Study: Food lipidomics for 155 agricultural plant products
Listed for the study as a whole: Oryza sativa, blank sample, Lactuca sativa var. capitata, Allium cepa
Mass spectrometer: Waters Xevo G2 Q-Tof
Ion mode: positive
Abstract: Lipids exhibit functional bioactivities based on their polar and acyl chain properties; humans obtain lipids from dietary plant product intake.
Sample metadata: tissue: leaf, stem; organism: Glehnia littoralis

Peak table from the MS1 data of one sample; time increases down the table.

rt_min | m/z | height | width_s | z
11.55 | 1275.1112 | 3.5e2 | 2 | -
11.55 | 219.1708 | 2.7e2 | 2 | -
11.55 | 125.1118 | 2.6e2 | 3 | -
11.55 | 183.1500 | 6.3e2 | 2 | -
11.55 | 1531.2743 | 3.6e2 | 1 | -
11.55 | 169.1246 | 2.9e2 | 2 | -
11.56 | 338.3372 | 6.7e2 | 3 | -
11.56 | 167.0332 | 4.7e2 | 2 | -
11.56 | 1315.8601 | 3.0e2 | 1 | -
11.56 | 1024.9822 | 5.5e2 | 3 | -
11.57 | 427.3811 | 6.8e2 | 2 | -
11.57 | 906.9064 | 3.6e2 | 2 | -
11.57 | 279.1673 | 3.2e2 | 2 | -
11.57 | 691.5105 | 2.5e2 | 4 | -
11.57 | 1016.9476 | 5.4e2 | 3 | -
11.57 | 149.9321 | 1.3e3 | 17 | -
11.58 | 190.9584 | 7.7e2 | 4 | -
11.58 | 392.2866 | 5.9e2 | 5 | -
11.58 | 933.9111 | 3.0e2 | 3 | -
11.58 | 1276.0939 | 2.6e2 | 2 | -
11.58 | 207.1549 | 6.0e2 | 1 | -
11.58 | 782.5529 | 4.3e2 | 2 | -
11.58 | 338.3463 | 3.8e2 | 4 | -
11.58 | 871.5357 | 3.2e2 | 2 | -
11.59 | 128.1094 | 3.4e2 | 2 | -
11.59 | 279.1602 | 3.1e2 | 2 | -
11.59 | 1063.9837 | 5.5e2 | 2 | -
11.59 | 1025.9779 | 3.0e2 | 4 | -
11.60 | 1408.3574 | 1.1e3 | 2 | 1
11.60 | 169.1304 | 5.8e2 | 3 | -
11.60 | 142.1243 | 3.1e2 | 3 | -
11.60 | 151.1224 | 5.2e2 | 1 | -
11.60 | 934.9259 | 2.6e2 | 3 | -
11.61 | 994.9318 | 3.7e2 | 6 | -
11.61 | 714.5069 | 3.6e2 | 7 | -
11.61 | 1114.0554 | 2.8e2 | 3 | -
11.61 | 1113.0226 | 5.6e2 | 2 | -
11.61 | 1407.2836 | 7.7e2 | 2 | -
11.61 | 190.9544 | 7.4e2 | 2 | -
11.61 | 1178.0309 | 3.1e2 | 2 | -
11.62 | 1113.8551 | 2.8e2 | 1 | -
11.62 | 1024.9674 | 1.6e3 | 3 | -
11.62 | 1113.0523 | 4.0e2 | 3 | -
11.62 | 167.0360 | 3.8e2 | 3 | -
11.62 | 301.2152 | 3.7e2 | 2 | -
11.63 | 871.5703 | 3.9e2 | 3 | -
11.63 | 199.1686 | 3.3e2 | 7 | -
11.63 | 149.0236 | 1.1e3 | 42 | -
11.63 | 1114.0431 | 4.7e2 | 3 | -
11.63 | 171.1493 | 4.6e2 | 4 | -
11.63 | 279.1632 | 4.6e2 | 6 | -
11.64 | 543.4970 | 5.3e2 | 3 | -
11.64 | 199.1766 | 2.6e2 | 2 | -
11.64 | 1025.9710 | 5.9e2 | 4 | -
11.64 | 1111.8295 | 3.3e2 | 3 | -
11.64 | 171.1342 | 2.7e2 | 3 | -
11.65 | 1065.0001 | 9.8e2 | 4 | -
11.65 | 1066.9977 | 3.5e2 | 3 | -
11.65 | 1027.8986 | 5.3e2 | 2 | -
11.65 | 782.5722 | 5.0e2 | 2 | -
11.65 | 1407.3269 | 4.2e2 | 3 | -
11.65 | 114.0885 | 3.7e2 | 2 | -
11.65 | 301.2229 | 3.4e2 | 4 | -
11.66 | 114.0921 | 7.2e2 | 1 | -
11.66 | 156.1370 | 5.6e2 | 2 | -
11.66 | 690.5059 | 5.1e2 | 5 | -
11.66 | 1050.9522 | 3.2e2 | 3 | -
11.66 | 1036.9755 | 3.0e2 | 2 | -
11.67 | 1154.0582 | 8.6e2 | 4 | -
11.67 | 1065.9881 | 4.5e2 | 5 | -
11.67 | 199.1708 | 3.9e2 | 2 | -
11.67 | 167.0324 | 3.8e2 | 3 | -
11.67 | 1114.8488 | 3.1e2 | 1 | -
11.68 | 128.1072 | 7.2e2 | 4 | -
11.68 | 1049.9814 | 4.5e2 | 3 | 1
11.68 | 543.4949 | 3.2e2 | 2 | -
11.68 | 932.9297 | 2.8e2 | 1 | -
11.68 | 139.1245 | 6.5e2 | 3 | -
11.68 | 171.1517 | 4.3e2 | 2 | -
11.68 | 327.0826 | 2.7e2 | 2 | -
11.69 | 279.1584 | 5.5e2 | 2 | -
11.69 | 1113.8183 | 4.2e2 | 3 | -
11.69 | 690.4941 | 3.9e2 | 1 | -
11.69 | 1407.3544 | 6.2e2 | 2 | -
11.69 | 1154.0880 | 4.3e2 | 4 | -
11.69 | 1025.9860 | 3.9e2 | 2 | -
11.70 | 758.5857 | 8.2e2 | 2 | -
11.70 | 114.0950 | 4.4e2 | 2 | -
11.70 | 1112.8355 | 3.1e2 | 1 | -
11.70 | 1052.0096 | 2.7e2 | 1 | -
11.70 | 171.1346 | 3.9e2 | 2 | -
11.71 | 1066.0247 | 4.0e2 | 2 | -
11.71 | 183.1046 | 2.9e2 | 1 | -
11.71 | 714.5040 | 4.5e2 | 2 | -
11.71 | 167.0352 | 4.2e2 | 4 | -
11.71 | 871.5825 | 4.2e2 | 2 | 1
11.72 | 301.2189 | 8.2e2 | 3 | -
11.72 | 1113.0226 | 3.5e2 | 2 | -
11.72 | 199.1673 | 3.4e2 | 2 | -
11.72 | 450.3670 | 2.7e2 | 2 | -
11.72 | 188.9577 | 8.1e2 | 10 | -
11.72 | 1024.9943 | 4.9e2 | 2 | -
11.72 | 1153.0518 | 4.8e2 | 2 | 1
11.72 | 1113.8324 | 3.1e2 | 4 | -
11.73 | 114.0908 | 7.6e2 | 1 | -
11.73 | 1408.3437 | 5.1e2 | 5 | 1
11.73 | 782.5604 | 2.7e2 | 5 | -
11.73 | 1049.9843 | 3.4e2 | 1 | -
11.74 | 758.5712 | 4.9e2 | 3 | -
11.74 | 129.0997 | 7.4e2 | 3 | -
11.74 | 151.1233 | 3.5e2 | 8 | -
11.75 | 207.1562 | 5.7e2 | 2 | -
11.75 | 1024.9747 | 6.8e2 | 3 | 1
11.75 | 543.4931 | 3.3e2 | 2 | -
11.75 | 199.1713 | 3.2e2 | 2 | -
11.75 | 1051.0009 | 3.2e2 | 2 | -
11.76 | 327.0815 | 4.7e2 | 2 | -
11.76 | 759.5610 | 4.0e2 | 2 | -
11.76 | 171.1072 | 3.0e2 | 3 | -
11.76 | 871.5735 | 2.9e2 | 2 | -
11.76 | 1153.0532 | 5.5e2 | 3 | -
11.76 | 155.1205 | 5.4e2 | 2 | -
11.76 | 1069.0010 | 4.1e2 | 5 | -
11.76 | 139.1263 | 3.7e2 | 2 | -
11.77 | 170.1289 | 1.4e3 | 14 | -
11.77 | 190.9572 | 1.1e3 | 8 | -
11.77 | 149.0182 | 7.4e2 | 1 | -
11.77 | 1048.9843 | 7.3e2 | 2 | -
11.77 | 219.1737 | 3.2e2 | 2 | -
11.77 | 151.1255 | 2.7e2 | 5 | -
11.78 | 392.2814 | 4.4e2 | 2 | -
11.78 | 690.5037 | 4.3e2 | 6 | -
11.78 | 199.1666 | 3.6e2 | 3 | -
11.78 | 1025.9854 | 4.2e2 | 1 | -
11.79 | 392.2895 | 5.8e2 | 7 | -
11.79 | 183.1394 | 5.2e2 | 2 | -
11.79 | 1407.3452 | 9.0e2 | 2 | -
11.79 | 183.1518 | 6.1e2 | 2 | -
11.79 | 1408.3725 | 4.4e2 | 2 | -
11.79 | 207.1726 | 3.4e2 | 2 | -
11.80 | 129.1037 | 4.0e2 | 2 | -
11.80 | 1392.1973 | 4.9e2 | 2 | -
11.80 | 251.1819 | 4.2e2 | 3 | -
11.80 | 1155.0719 | 3.4e2 | 4 | -
11.80 | 893.5447 | 3.0e2 | 1 | -
11.80 | 171.1505 | 7.3e2 | 4 | -
11.80 | 279.1630 | 5.2e2 | 3 | -
11.80 | 139.1254 | 4.9e2 | 2 | -
11.81 | 149.9309 | 1.2e3 | 9 | -
11.81 | 1195.0959 | 3.5e2 | 1 | -
11.81 | 450.3501 | 3.3e2 | 2 | -
11.81 | 151.1191 | 3.2e2 | 3 | -
11.81 | 102.0890 | 3.0e2 | 1 | -
11.81 | 207.1613 | 4.0e2 | 2 | -
11.81 | 1067.0308 | 3.1e2 | 2 | -
11.82 | 1064.9855 | 5.3e2 | 2 | -
11.82 | 171.1475 | 4.2e2 | 2 | -
11.82 | 429.3748 | 3.3e2 | 2 | -
11.82 | 142.1246 | 2.7e2 | 2 | -
11.82 | 185.1161 | 2.8e2 | 2 | -
11.83 | 128.1092 | 4.0e2 | 5 | -
11.83 | 167.0286 | 6.2e2 | 3 | -
11.83 | 139.1202 | 5.5e2 | 5 | -
11.83 | 338.3423 | 4.8e2 | 2 | -
11.83 | 125.1026 | 3.9e2 | 2 | -
11.84 | 543.4987 | 4.6e2 | 2 | -
11.84 | 758.5726 | 4.0e2 | 3 | -
11.84 | 315.1962 | 3.1e2 | 2 | -
11.84 | 714.4981 | 3.0e2 | 4 | -
11.84 | 1407.3656 | 2.8e2 | 2 | -
11.85 | 1153.0677 | 8.9e2 | 5 | -
11.85 | 1195.1196 | 4.8e2 | 2 | -
11.85 | 155.1182 | 3.1e2 | 3 | -
11.85 | 1024.9529 | 2.7e2 | 2 | -
11.85 | 1316.3546 | 5.4e2 | 1 | -
11.85 | 427.3787 | 4.7e2 | 7 | -
11.85 | 207.1628 | 4.7e2 | 3 | -
11.85 | 1407.3137 | 3.5e2 | 2 | -
11.85 | 251.1841 | 3.3e2 | 2 | -
11.86 | 427.3692 | 4.8e2 | 4 | -
11.86 | 151.1233 | 4.2e2 | 3 | -
11.86 | 125.1062 | 8.8e2 | 1 | -
11.86 | 183.1493 | 4.5e2 | 2 | -
11.86 | 782.5640 | 3.4e2 | 1 | -
11.87 | 129.1013 | 6.6e2 | 3 | -
11.87 | 758.5589 | 3.7e2 | 2 | -
11.88 | 169.1305 | 9.6e2 | 6 | -
11.88 | 139.1234 | 3.5e2 | 3 | -
11.88 | 1409.3303 | 3.5e2 | 2 | -
11.88 | 171.1486 | 5.2e2 | 3 | -
11.89 | 714.4915 | 4.9e2 | 3 | -
11.89 | 1154.0773 | 7.5e2 | 4 | 1
11.90 | 301.2143 | 6.6e2 | 2 | -
11.90 | 1315.3578 | 3.5e2 | 2 | -
11.90 | 419.3141 | 3.1e2 | 2 | -
11.91 | 413.2711 | 5.8e2 | 1 | -
11.91 | 1153.0329 | 4.9e2 | 2 | -
11.91 | 128.1063 | 4.4e2 | 8 | -
11.91 | 114.0939 | 3.1e2 | 2 | -
11.91 | 253.1833 | 2.6e2 | 2 | -
